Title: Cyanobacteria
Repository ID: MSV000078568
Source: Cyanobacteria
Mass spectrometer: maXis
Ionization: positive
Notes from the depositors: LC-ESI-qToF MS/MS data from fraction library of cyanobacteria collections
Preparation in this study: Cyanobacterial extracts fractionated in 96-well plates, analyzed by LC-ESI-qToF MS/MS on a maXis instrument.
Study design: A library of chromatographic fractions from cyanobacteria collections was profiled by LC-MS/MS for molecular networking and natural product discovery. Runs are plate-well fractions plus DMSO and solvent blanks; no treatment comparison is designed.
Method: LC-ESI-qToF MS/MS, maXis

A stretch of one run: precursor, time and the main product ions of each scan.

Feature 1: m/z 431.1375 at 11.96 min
strong (>30%): 226.951 429.320
medium (5-30%): 158.966 227.952 294.939
weak (<5%): 137.080 178.121 221.968 227.164 227.269 228.958 243.130 255.071 265.969 289.179 305.125 309.282 312.337 362.930 393.342 397.234 415.245 428.208 428.289 428.340 429.181 429.253

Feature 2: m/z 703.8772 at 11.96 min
strong (>30%): 158.964 226.952 430.915 591.386
medium (5-30%): 64.020 136.052 137.111 159.966 219.140 247.014 294.867 362.923 431.915 432.912 469.923 479.258 480.268 495.270 498.903 499.222 566.894 585.403 592.389 605.261 634.874 639.418 666.458 700.405

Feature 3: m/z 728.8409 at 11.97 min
strong (>30%): 135.119 210.071 218.920 219.102 226.948 230.128 243.950 248.135 253.048 253.070 263.066 286.850 293.133 294.124 309.133 391.290 392.269 440.264 471.269 477.314 492.175 498.902 525.294 591.905 685.434 686.445 687.460 726.579

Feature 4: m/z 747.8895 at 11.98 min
strong (>30%): 205.085 233.080 251.092 269.103 575.359 687.479 745.852
medium (5-30%): 159.077 177.092 200.947 223.107 226.956 252.096 287.160 352.112 404.948 425.299 430.906 447.891 463.231 523.251 636.360 666.535 683.432 688.488 744.546 744.833 745.554

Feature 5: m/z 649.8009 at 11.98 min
strong (>30%): 167.073 195.064 213.080 226.949 362.930 378.913 423.209 447.898 481.276 535.329 537.344 647.455
medium (5-30%): 158.958 179.105 185.077 197.973 247.909 248.166 363.171 365.189 379.918 405.198 426.223 463.275 477.322 590.406 608.369 631.366

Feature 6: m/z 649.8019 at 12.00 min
strong (>30%): 213.076 226.949 647.455
medium (5-30%): 158.961 164.926 168.068 177.058 183.220 193.047 195.069 211.065 214.067 229.076 281.241 311.074 362.922 370.974 378.897 379.921 423.188 447.908 535.324 535.382 536.329 537.342 589.441 590.448 647.378

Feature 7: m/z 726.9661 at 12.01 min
strong (>30%): 150.130 226.952 235.062 289.183 378.921 685.440
medium (5-30%): 111.047 133.066 158.967 161.055 163.081 181.054 185.129 205.088 208.072 209.147 210.126 318.088 327.141 330.230 350.209 384.218 459.916 661.615 670.508 687.037 724.559 725.027

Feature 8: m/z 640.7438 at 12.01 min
strong (>30%): 136.115 150.130 167.015 200.945 215.087 218.126 226.954 231.041 232.986 264.272 272.199 282.955 283.326 294.936 343.222 353.725 362.922 375.198 391.287 420.239 465.084 507.160 530.202 530.962 566.896 575.411 583.884 638.582

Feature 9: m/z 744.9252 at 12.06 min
strong (>30%): 161.095 226.952 233.079 251.092 269.104 687.482 742.534
medium (5-30%): 129.986 158.965 187.071 205.080 223.098 290.137 404.211 469.913 474.943 515.331 523.249 572.388 573.398 575.352 627.450 632.410 633.412 684.521 688.479 689.485 743.419

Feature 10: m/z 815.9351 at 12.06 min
strong (>30%): 150.129 155.067 158.960 161.062 173.072 220.063 226.949 227.972 237.060 243.945 252.092 265.972 307.200 324.165 347.184 362.933 393.298 406.951 430.919 459.420 515.895 529.971 629.062 703.443 748.502 811.721 812.878 813.536

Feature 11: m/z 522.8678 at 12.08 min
strong (>30%): 174.018 178.123 184.074 184.887 268.300 270.272 270.318 271.319 273.118 282.317 284.323 289.108 317.913 318.860 320.340 375.011 379.164 407.859 440.042 442.182 455.319 479.393 488.320 504.552 519.825 520.224 520.586 521.312

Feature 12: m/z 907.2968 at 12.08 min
strong (>30%): 226.951 494.567
medium (5-30%): 158.962 165.015 217.104 228.266 265.966 283.262 313.318 315.169 343.000 343.229 362.936 364.937 374.248 430.907 447.911 469.918 491.530 566.892 633.491 634.861 661.438 702.873 770.851 872.593 903.561 904.563

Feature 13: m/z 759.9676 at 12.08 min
strong (>30%): 226.952 265.965 299.068 341.014 647.445
medium (5-30%): 182.897 200.956 207.065 208.028 209.025 216.922 221.080 270.311 284.942 290.205 320.230 374.899 420.887 423.205 430.910 433.100 469.939 477.313 503.154 589.385 734.483 756.461 758.223

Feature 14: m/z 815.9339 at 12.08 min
strong (>30%): 134.103 150.130 152.125 159.963 200.946 201.052 209.034 226.949 244.864 251.093 267.060 282.964 308.159 325.066 326.889 354.990 362.940 404.103 430.919 447.894 564.806 575.350 609.826 702.868 714.546 744.546 748.509 813.529

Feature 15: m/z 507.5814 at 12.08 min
strong (>30%): 129.984 142.060 171.060 188.094 189.064 197.978 244.127 254.283 256.298 257.296 262.872 265.950 304.975 322.873 368.948 381.177 381.208 389.142 421.230 437.238 439.192 448.311 488.496 493.575 504.514 504.794 505.270 505.321

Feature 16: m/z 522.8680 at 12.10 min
strong (>30%): 99.116 102.094 122.104 122.119 135.114 247.238 270.287 270.315 272.320 278.284 299.352 350.148 383.129 384.692 386.067 437.188 455.313 455.479 457.302 479.253 518.396 520.580 520.827 521.181 521.247 522.863
medium (5-30%): 216.919 332.184

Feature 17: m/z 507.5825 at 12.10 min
strong (>30%): 165.012 199.093 216.916 226.951 232.129 242.850 254.284 268.296 284.290 284.334 339.248 340.000 341.110 352.919 355.750 370.195 425.175 435.193 437.232 440.163 441.298 442.294 469.327 504.326 504.500 504.552 505.272 505.515

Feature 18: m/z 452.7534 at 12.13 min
strong (>30%): 120.986 141.125 154.060 214.020 245.805 257.290 265.973 266.063 284.298 300.314 336.842 337.131 383.126 385.242 394.218 414.265 449.218 450.285 450.375 451.092 451.159 451.229

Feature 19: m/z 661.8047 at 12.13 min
strong (>30%): 179.083 197.078 226.952 247.067 339.040 353.244 467.352 489.311 525.333 659.441
medium (5-30%): 90.980 120.988 121.099 181.120 225.074 271.231 297.202 299.215 304.965 408.265 520.339 525.293 530.040 549.350 601.427 652.892 658.418 659.485

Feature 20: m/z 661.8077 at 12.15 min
strong (>30%): 207.077 225.076 226.946 265.067 377.192 420.209 437.210 549.342 658.388 658.475 658.659 659.497
medium (5-30%): 155.072 163.106 179.070 180.072 263.121 291.205 292.164 320.867 456.845 488.315 491.217 525.310 551.355 602.205 605.407 658.612

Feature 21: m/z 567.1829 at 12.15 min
strong (>30%): 158.961 226.951 282.313 294.940 362.928 430.913
medium (5-30%): 91.994 100.111 228.958 232.051 254.285 254.902 265.962 286.317 294.986 332.147 363.936 364.942 406.726 476.943 478.548 510.569 522.555 523.577 529.329 548.360 563.426 565.326

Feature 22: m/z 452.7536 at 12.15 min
strong (>30%): 108.091 209.037 250.216 256.295 283.051 362.924 381.146 385.239 386.067 450.190 450.301 451.204 451.245
medium (5-30%): 385.173

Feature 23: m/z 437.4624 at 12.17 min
strong (>30%): 184.887 217.097 234.996 273.068 273.130 297.042 300.963 315.147 320.916 349.172 352.332 353.120 369.306 371.164 395.220 400.295 414.935 434.284 434.732 435.215 435.283

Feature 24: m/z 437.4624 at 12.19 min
strong (>30%): 112.996 121.095 159.139 172.116 184.890 186.191 194.158 203.845 227.080 236.937 265.968 276.174 280.092 298.963 301.137 304.999 315.148 321.854 357.241 371.154 371.183 394.209 396.995 412.799 435.178 435.276

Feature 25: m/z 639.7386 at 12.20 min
strong (>30%): 122.094 146.124 158.959 208.065 225.077 226.948 228.950 240.281 252.869 255.245 265.955 268.951 283.258 300.968 308.085 309.274 311.301 371.159 391.185 436.863 467.347 506.936 538.407 569.317 637.365 637.406 637.526 637.889

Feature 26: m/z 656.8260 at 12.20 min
strong (>30%): 179.069 189.055 207.063 225.077 226.948 355.205 377.195 432.233 434.254 437.210 467.332 489.320 544.357 546.372 549.339 601.440
medium (5-30%): 261.107 265.955 269.258 297.259 397.220 435.249 467.419 545.355 547.384 550.357 620.398 655.308

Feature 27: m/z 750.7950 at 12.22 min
strong (>30%): 709.381 710.384 711.380
medium (5-30%): 226.950 251.093 683.430 712.386 713.381 747.508
weak (<5%): 108.087 159.076 206.085 223.096 233.079 243.950 311.125 362.915 430.917 578.356 583.888 653.316 656.303 693.344 694.348 709.519 747.839 748.513 748.859

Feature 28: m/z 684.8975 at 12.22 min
strong (>30%): 156.988 161.062 163.099 179.070 179.091 187.843 207.023 207.065 225.077 227.209 239.166 265.958 316.138 325.001 355.217 359.033 379.914 409.331 430.930 443.074 467.336 468.337 515.819 566.883 597.323 620.356 673.136 681.457

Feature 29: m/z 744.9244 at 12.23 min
strong (>30%): 709.380
medium (5-30%): 108.082 121.106 160.969 161.090 177.086 205.083 223.108 226.952 233.076 251.092 252.094 263.163 308.157 315.668 362.941 447.907 557.817 572.396 575.348 682.480 684.518 687.463 688.472 741.474 742.446 742.526 743.412

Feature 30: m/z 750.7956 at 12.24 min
strong (>30%): 709.383 710.389 711.382
medium (5-30%): 226.952 233.079 251.090 693.350 712.387 747.508 748.508
weak (<5%): 205.087 362.927 447.907 576.367 653.317 685.429 688.495 689.515 695.349 713.388

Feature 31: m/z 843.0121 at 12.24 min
strong (>30%): 158.961 226.953 273.149 300.161 318.171 328.165 346.167 347.165 362.926 430.904 670.423 730.448 731.465 782.554 785.604
medium (5-30%): 129.988 228.186 272.173 317.208 329.179 498.897 541.410 558.309 605.914 702.859 771.495 783.563 784.567

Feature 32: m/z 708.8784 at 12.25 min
strong (>30%): 495.266 551.333 663.452
medium (5-30%): 226.952 251.061 313.291 327.078 346.181 383.133 439.205 440.212 466.308 496.270 497.269 552.334 553.336 607.399 608.397 664.463 665.453 705.439 705.479 705.519 706.434 706.484 707.133
weak (<5%): 243.087 539.380

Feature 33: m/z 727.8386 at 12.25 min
strong (>30%): 685.438 686.441
medium (5-30%): 661.466 687.446
weak (<5%): 225.074 658.502 659.536 662.474 663.469 688.443

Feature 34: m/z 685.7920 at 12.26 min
strong (>30%): 683.433
medium (5-30%): 150.132 225.078 226.946 401.958 429.088 430.913 579.456 665.458 682.598 684.221

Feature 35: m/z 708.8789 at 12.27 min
strong (>30%): 495.266 551.329 663.454 664.460
medium (5-30%): 226.953 383.141 439.203 440.208 496.269 497.271 552.331 553.332 607.392 608.395 665.456
weak (<5%): 327.079 356.224 430.901 441.205 467.337 551.244 609.395 666.466 705.468 705.511 705.553 706.400 707.134

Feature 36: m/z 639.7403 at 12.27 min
strong (>30%): 107.961 158.958 159.971 199.096 224.235 225.079 226.951 255.229 261.127 265.954 283.031 283.065 283.272 311.297 337.189 340.371 341.216 356.220 362.926 364.938 367.113 427.361 437.867 480.539 515.240 532.709 569.303 620.673

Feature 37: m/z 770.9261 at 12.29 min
strong (>30%): 108.080 226.953
medium (5-30%): 109.082 294.937 362.929 430.913 431.914 441.266 441.770 498.897 566.891 572.099 634.881 702.878 768.493
weak (<5%): 107.009 107.072 113.072 227.198 265.956 281.945 421.263 442.277 445.990 663.452 683.464 685.483 704.527

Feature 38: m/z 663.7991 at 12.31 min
strong (>30%): 383.235 439.312 495.391 496.395 661.632
medium (5-30%): 159.006 179.113 207.116 208.120 225.133 226.137 227.008 295.013 377.287 384.239 431.028 437.310 440.317 441.319 489.430 497.388 549.478 550.469 551.466 552.468 607.542 608.552 660.672

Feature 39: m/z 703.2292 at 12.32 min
strong (>30%): 227.008 431.020 495.391 551.466 663.619
medium (5-30%): 159.003 363.018 383.235 439.317 499.031 567.037 607.541 607.646 701.584
weak (<5%): 295.017 327.162 356.332 402.034 431.083 439.402 495.539 496.403 636.052 645.147 663.772 670.128 686.610 701.299

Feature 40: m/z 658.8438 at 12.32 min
strong (>30%): 207.120 225.132 439.313 489.438 495.390 546.513 607.537
medium (5-30%): 137.126 163.190 179.113 226.139 243.151 296.224 337.290 377.291 407.061 419.316 432.344 434.365 435.368 525.410 544.883 547.517 549.481 550.483 551.460 608.532 656.655

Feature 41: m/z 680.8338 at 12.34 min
strong (>30%): 495.389 663.621 664.622
medium (5-30%): 225.131 227.007 327.167 439.313 440.319 496.393 497.393 551.465 552.460 607.539 608.544 609.571 665.634
weak (<5%): 147.149 244.938 271.050 306.189 363.264 381.234 441.316 498.502 613.498 666.639 678.610 678.657

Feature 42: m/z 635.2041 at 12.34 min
strong (>30%): 159.002 227.008 363.020 431.023 499.025
medium (5-30%): 177.017 228.015 229.008 264.187 298.987 311.388 365.023 431.088 432.027 437.048 507.714 508.521 544.521 563.620 566.368 569.458 585.429 598.475 631.458 631.763 633.019 633.599 633.670

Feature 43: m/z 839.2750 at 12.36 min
strong (>30%): 173.079 226.950 566.897 702.867
medium (5-30%): 147.811 158.964 174.083 176.135 177.139 177.158 228.185 265.962 294.933 300.159 362.926 364.165 430.906 498.891 585.446 634.866 685.425 771.467 771.499 782.562 836.694 836.752 837.492 837.683

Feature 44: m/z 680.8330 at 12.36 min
strong (>30%): 495.267 551.332 663.454 664.454
medium (5-30%): 226.951 362.927 384.149 430.912 439.206 440.209 441.200 496.273 497.272 552.332 553.323 607.391 613.332 665.456 678.482
weak (<5%): 200.949 283.270 311.265 383.138 476.210 608.391 637.504 677.318 677.776

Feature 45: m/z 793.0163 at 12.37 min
strong (>30%): 130.158 136.111
medium (5-30%): 106.062 121.089 125.110 127.934 131.159 137.119 158.963 226.949 227.960 239.083 463.279 463.777 464.284 469.927 503.017 654.993 660.826 685.434 709.380 710.376 711.376 712.378 727.453 789.538 789.620 791.204

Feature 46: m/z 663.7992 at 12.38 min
strong (>30%): 495.267 661.466
medium (5-30%): 158.962 189.061 225.076 226.953 251.043 334.214 362.929 383.134 430.917 432.918 439.203 440.207 463.270 489.325 495.339 496.269 497.262 549.340 551.329 552.340 607.389 608.394 609.404 633.411 659.628 661.845

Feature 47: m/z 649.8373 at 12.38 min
strong (>30%): 226.950 519.364 520.361 647.479
medium (5-30%): 122.097 159.963 163.083 197.114 207.103 221.079 309.194 313.270 318.157 349.207 369.254 375.207 377.280 379.922 382.122 461.404 482.276 515.895 520.501 597.557 614.068 646.739 647.427 647.964

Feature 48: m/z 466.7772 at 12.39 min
strong (>30%): 129.988 183.099 188.990 217.154 226.952 242.287 243.282 260.934 265.962 266.004 359.212 362.920 371.176 379.102 395.175 397.007 399.242 430.933 431.293 435.248 447.279 463.299 463.772 464.283 465.181
medium (5-30%): 133.096 165.025 409.129

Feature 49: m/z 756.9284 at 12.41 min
strong (>30%): 712.380 713.384
medium (5-30%): 94.064 158.967 226.954 228.134 246.151 274.143 292.153 302.138 320.149 362.918 469.922 472.268 502.318 584.385 624.846 644.410 645.413 685.429 686.440 692.619 696.515 697.514 711.376 714.396 753.544 754.426

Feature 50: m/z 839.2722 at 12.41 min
strong (>30%): 226.950 566.888
medium (5-30%): 158.968 173.075 174.131 175.132 176.145 227.951 232.900 275.137 279.088 294.940 313.279 362.922 430.913 498.898 567.893 585.470 587.466 600.897 629.362 634.875 674.907 702.868 771.476 783.560 836.595 837.578

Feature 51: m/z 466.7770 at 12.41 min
strong (>30%): 135.001 226.952 242.294 257.073 265.967 283.177 463.278 463.787 464.295 464.756 465.275
medium (5-30%): 129.985 150.025 158.962 190.162 197.966 217.107 260.944 315.148 329.120 391.284 423.364 431.280 444.108 451.002 462.332 463.111 465.187
